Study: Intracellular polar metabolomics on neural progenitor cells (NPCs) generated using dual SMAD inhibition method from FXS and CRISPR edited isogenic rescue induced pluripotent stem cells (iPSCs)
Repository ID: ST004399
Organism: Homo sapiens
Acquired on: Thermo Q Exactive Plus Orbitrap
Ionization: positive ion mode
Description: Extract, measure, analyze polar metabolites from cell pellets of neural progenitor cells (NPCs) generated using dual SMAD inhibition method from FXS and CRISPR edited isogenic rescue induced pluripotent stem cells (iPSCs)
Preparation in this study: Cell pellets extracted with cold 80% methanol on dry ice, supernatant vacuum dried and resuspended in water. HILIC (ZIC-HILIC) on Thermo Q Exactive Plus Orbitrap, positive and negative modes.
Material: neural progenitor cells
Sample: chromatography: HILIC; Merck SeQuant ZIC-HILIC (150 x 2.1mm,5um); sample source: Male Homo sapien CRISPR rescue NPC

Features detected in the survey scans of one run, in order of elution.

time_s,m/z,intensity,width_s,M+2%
646,106.100,4.8e4,24,-
648,333.168,7.4e4,22,-
648,206.081,5.9e4,35,-
648,223.108,4.4e4,13,-
649,263.087,2.2e5,13,-
649,245.076,1.7e5,13,-
649,271.053,8.9e4,9,-
649,177.095,4.8e4,32,-
651,118.091,8.7e4,36,-
651,212.212,5.3e4,133,-
651,123.060,4.5e4,10,-
651,168.138,3.8e4,19,-
652,618.197,6.2e4,10,-
652,154.050,4.7e4,42,-
652,100.051,4.2e4,9,-
653,202.997,8.5e4,13,-
653,244.023,4.4e4,7,-
653,221.017,3.4e4,10,-
655,103.087,5.5e4,88,-
655,383.217,5.5e4,56,-
655,126.066,5.1e4,29,-
655,123.060,5.0e4,17,-
655,245.059,4.7e4,10,-
655,219.105,4.6e4,29,-
655,150.102,3.2e4,9,-
656,179.154,1.0e5,26,-
656,310.086,4.5e4,14,-
656,251.096,4.4e4,12,-
658,75.057,6.5e4,32,-
658,617.822,6.1e4,12,-
658,190.097,5.3e4,53,-
658,136.067,5.0e4,14,-
658,180.044,4.9e4,17,-
658,133.101,3.5e4,10,-
659,256.030,3.6e5,12,-
659,604.922,1.2e5,14,-
659,274.040,1.0e5,13,-
659,212.105,7.3e4,27,-
659,212.104,6.3e4,37,-
659,216.087,6.1e4,55,-
659,563.949,5.9e4,10,-
659,120.081,5.1e4,7,-
659,544.942,4.7e4,12,-
659,289.980,4.4e4,7,-
659,172.112,4.2e4,10,-
659,208.133,4.1e4,22,-
661,141.051,4.0e5,80,-
661,297.056,3.0e5,12,-
661,530.033,7.2e4,17,-
661,248.113,6.6e4,95,-
661,561.968,5.9e4,10,-
661,147.084,4.1e4,10,-
662,523.971,3.7e5,13,-
662,524.955,2.5e5,14,-
662,164.128,1.2e5,29,-
662,528.925,8.3e4,14,-
662,94.045,7.2e4,79,-
662,213.094,6.3e4,46,-
662,552.002,5.0e4,12,-
662,122.060,4.8e4,19,-
662,175.108,3.8e4,20,-
663,136.097,7.3e4,167,-
663,264.071,4.8e4,10,-
663,157.028,3.7e4,16,-
666,136.067,5.5e4,14,-
666,298.187,4.5e4,20,-
668,341.003,9.7e4,12,-
668,403.999,6.2e4,19,-
668,221.092,4.7e4,14,-
668,128.143,4.5e4,16,-
669,322.992,2.6e5,17,-
669,606.084,7.1e4,12,-
669,400.969,7.1e4,23,-
669,245.113,4.8e4,20,-
669,192.138,4.6e4,24,-
669,161.071,4.5e4,36,-
669,122.096,3.5e4,16,-
671,119.086,1.0e5,126,-
671,180.065,3.9e4,20,-
671,203.102,3.4e4,7,-
672,175.144,2.2e5,6,-
672,91.095,1.6e5,6,-
672,191.081,9.2e4,106,-
672,132.077,4.6e4,14,-
672,192.065,3.4e4,12,-
674,268.092,6.8e4,153,-
674,175.086,6.7e4,108,-
674,206.129,3.8e4,13,-
674,186.112,3.2e4,7,-
675,147.092,5.8e4,42,-
675,278.247,5.2e4,42,-
675,159.092,4.6e4,19,-
675,100.051,4.2e4,74,-
676,221.017,5.3e4,13,-
676,198.112,4.6e4,12,-
676,230.102,4.3e4,37,-
676,182.023,4.0e4,25,-
676,133.079,3.6e4,19,-
678,187.144,1.8e5,7,-
678,164.070,6.1e4,27,-
678,218.129,5.1e4,68,-
678,87.044,4.7e4,12,-
678,146.117,4.0e4,22,-
678,351.150,3.9e4,6,-
679,505.960,5.4e5,13,14
679,306.093,2.5e5,12,-
679,328.075,5.4e4,10,-
679,522.987,4.9e4,13,-
679,543.958,4.5e4,12,-
679,215.157,4.3e4,19,-
679,176.139,4.3e4,36,-
681,546.987,1.0e5,14,-
681,118.091,9.1e4,65,-
681,263.087,8.1e4,7,-
681,180.044,5.2e4,52,-
681,184.108,5.0e4,117,-
681,313.175,4.5e4,14,-
681,150.091,4.4e4,40,-
681,207.113,4.4e4,13,-
681,83.086,3.6e4,10,-
682,527.942,8.0e4,13,-
682,603.937,6.6e4,9,-
682,105.074,5.8e4,130,-
682,169.133,5.5e4,91,-
682,123.051,5.4e4,37,-
682,172.112,4.5e4,26,-
682,168.138,4.2e4,13,-
682,133.101,4.1e4,33,-
682,147.149,3.6e4,23,-
682,176.070,3.6e4,14,-
684,144.138,1.8e5,23,-
684,210.112,6.0e4,68,-
684,136.067,5.2e4,17,-
684,127.050,3.7e4,10,-
684,208.108,3.5e4,14,-
685,152.118,2.0e5,179,-
685,188.139,4.0e4,26,-
687,127.087,4.8e5,108,-
687,147.084,3.9e4,17,-
687,155.646,3.7e4,13,-
688,296.045,4.0e4,24,-
689,112.051,3.1e5,59,-
689,105.106,5.9e4,25,-
691,424.101,2.0e5,12,-
691,150.112,5.3e4,127,-
691,87.044,5.2e4,36,-
691,207.017,3.9e4,13,-
691,192.065,3.6e4,22,-
692,201.972,8.0e4,79,-
692,208.133,4.8e4,12,-
692,142.134,3.7e4,16,-
694,185.128,2.3e5,23,-
694,118.091,9.3e4,22,-
694,178.035,4.2e4,23,-
695,369.249,5.1e5,20,-
695,192.138,4.3e4,25,-
695,163.144,3.8e4,23,-
695,365.206,3.8e4,25,-
698,142.948,9.9e4,39,-
698,143.118,6.1e4,154,-
698,221.092,4.7e4,10,-
698,122.060,4.4e4,17,-
698,150.055,3.8e4,10,-
700,222.112,6.4e4,113,-
700,197.008,5.4e4,25,-
700,248.077,4.0e4,7,-
700,126.066,4.0e4,20,-
700,71.069,3.7e4,10,-
700,122.096,3.5e4,12,-
701,252.191,5.5e4,16,-
701,150.091,3.7e4,13,-
702,152.082,5.0e4,45,-
702,100.040,4.1e4,26,-
702,179.990,4.0e4,13,-
704,155.982,5.0e4,42,-
704,298.197,4.8e4,16,-
704,313.175,3.9e4,10,-
704,147.084,3.9e4,19,-
705,357.249,1.5e5,20,-
705,529.971,6.0e4,13,-
705,237.163,5.4e4,13,-
705,178.086,5.2e4,33,-
705,216.087,3.8e4,14,-
707,182.092,5.7e4,128,-
710,603.025,1.2e5,13,-
710,581.041,1.0e5,12,-
710,230.102,4.1e4,26,-
710,137.107,3.7e4,9,-
711,598.067,2.9e5,14,-
711,422.035,1.5e5,12,-
711,123.060,5.6e4,33,-
711,626.098,5.3e4,7,-
711,89.055,5.3e4,27,-
711,74.099,4.9e4,16,-
711,133.079,4.4e4,26,-
711,212.105,4.4e4,38,-
711,172.112,4.1e4,10,-
711,227.102,3.6e4,26,-
711,122.096,3.2e4,9,-
713,268.118,7.9e4,108,-
